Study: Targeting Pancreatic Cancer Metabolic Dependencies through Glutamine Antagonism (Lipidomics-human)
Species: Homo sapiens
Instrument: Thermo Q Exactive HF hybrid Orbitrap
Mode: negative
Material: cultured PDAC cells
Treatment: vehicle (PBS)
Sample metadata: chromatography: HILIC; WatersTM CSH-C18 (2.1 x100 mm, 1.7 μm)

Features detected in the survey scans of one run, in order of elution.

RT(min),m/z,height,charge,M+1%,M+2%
0.05,196.064,8.9e4,-,-,-
0.10,132.867,7.6e4,-,-,-
0.12,156.941,1.1e5,-,-,-
0.12,146.965,1.1e5,-,-,-
0.12,225.060,1.1e5,-,-,-
0.12,77.772,1.0e5,-,-,-
0.12,297.152,1.0e5,-,-,-
0.12,121.527,1.0e5,-,-,-
0.12,172.957,9.8e4,-,-,-
0.12,485.930,9.3e4,-,-,-
0.12,222.914,9.1e4,-,-,-
0.12,262.905,8.8e4,-,-,-
0.12,124.006,8.8e4,-,-,-
0.12,77.727,8.3e4,-,-,-
0.12,85.998,7.9e4,-,-,-
0.12,121.483,7.5e4,-,-,-
0.12,90.008,7.5e4,-,-,-
0.12,339.198,7.5e4,-,-,-
0.12,142.049,7.1e4,-,-,-
0.12,227.200,6.6e4,-,-,-
0.12,121.439,6.5e4,-,-,-
0.12,122.023,6.5e4,-,-,-
0.12,121.438,6.3e4,-,-,-
0.12,129.018,6.0e4,-,-,-
0.12,118.050,5.6e4,-,-,-
0.12,206.045,5.4e4,-,-,-
0.12,253.216,5.3e4,-,-,-
0.12,77.715,5.0e4,-,-,-
0.12,161.044,4.9e4,-,-,-
0.12,486.108,4.8e4,-,-,-
0.12,112.039,4.7e4,-,-,-
0.12,135.970,4.7e4,-,-,-
0.12,77.726,4.7e4,-,-,-
0.12,121.440,4.6e4,-,-,-
0.12,77.727,4.6e4,-,-,-
0.12,121.417,4.4e4,-,-,-
0.12,297.242,4.4e4,-,-,-
0.12,77.783,4.3e4,-,-,-
0.12,121.462,4.3e4,-,-,-
0.12,171.102,3.9e4,-,-,-
0.12,113.023,3.8e4,-,-,-
0.12,180.988,3.8e4,-,-,-
0.12,148.043,3.8e4,-,-,-
0.12,77.739,3.6e4,-,-,-
0.12,192.102,3.6e4,-,-,-
0.12,77.773,3.5e4,-,-,-
0.12,99.007,3.4e4,-,-,-
0.12,138.018,3.4e4,-,-,-
0.12,279.232,3.2e4,-,-,-
0.12,299.201,3.0e4,-,-,-
0.12,111.007,2.9e4,-,-,-
0.12,277.143,2.8e4,-,-,-
0.12,77.742,2.6e4,-,-,-
0.12,77.765,2.6e4,-,-,-
0.12,211.133,2.5e4,-,-,-
0.12,77.716,2.4e4,-,-,-
0.12,121.457,2.4e4,-,-,-
0.12,77.756,2.3e4,-,-,-
0.12,77.766,2.3e4,-,-,-
0.12,77.704,2.2e4,-,-,-
0.12,125.046,2.2e4,-,-,-
0.12,77.770,2.2e4,-,-,-
0.12,77.767,2.1e4,-,-,-
0.12,77.736,2.1e4,-,-,-
0.12,113.023,2.0e4,-,-,-
0.12,155.106,2.0e4,-,-,-
0.15,164.071,8.2e4,-,-,-
0.15,111.019,7.1e4,-,-,-
0.15,199.075,6.7e4,-,-,-
0.15,137.103,6.3e4,-,-,-
0.15,205.158,5.6e4,-,-,-
0.15,121.505,5.2e4,-,-,-
0.15,239.059,5.2e4,-,-,-
0.15,121.482,3.8e4,-,-,-
0.15,118.049,3.4e4,-,-,-
0.15,77.760,3.1e4,-,-,-
0.15,122.084,2.5e4,-,-,-
0.15,110.023,2.3e4,-,-,-
0.15,261.185,2.3e4,-,-,-
0.15,241.216,2.2e4,-,-,-
0.15,100.039,2.2e4,-,-,-
0.15,238.107,2.0e4,-,-,-
0.17,135.044,9.1e4,-,-,-
0.17,74.024,8.9e4,-,-,-
0.17,199.170,5.9e4,-,-,-
0.17,94.028,5.9e4,-,-,-
0.17,71.013,5.6e4,-,-,-
0.17,191.107,5.3e4,-,-,-
0.17,205.160,4.9e4,-,-,-
0.17,121.460,4.7e4,-,-,-
0.17,223.027,4.5e4,-,-,-
0.17,120.068,3.2e4,-,-,-
0.17,161.045,3.2e4,-,-,-
0.17,247.169,3.1e4,-,-,-
0.17,264.160,2.8e4,-,-,-
0.17,97.039,2.7e4,-,-,-
0.17,165.979,2.3e4,-,-,-
0.17,118.028,2.1e4,-,-,-
0.17,147.018,2.1e4,-,-,-
0.17,121.526,2.0e4,-,-,-
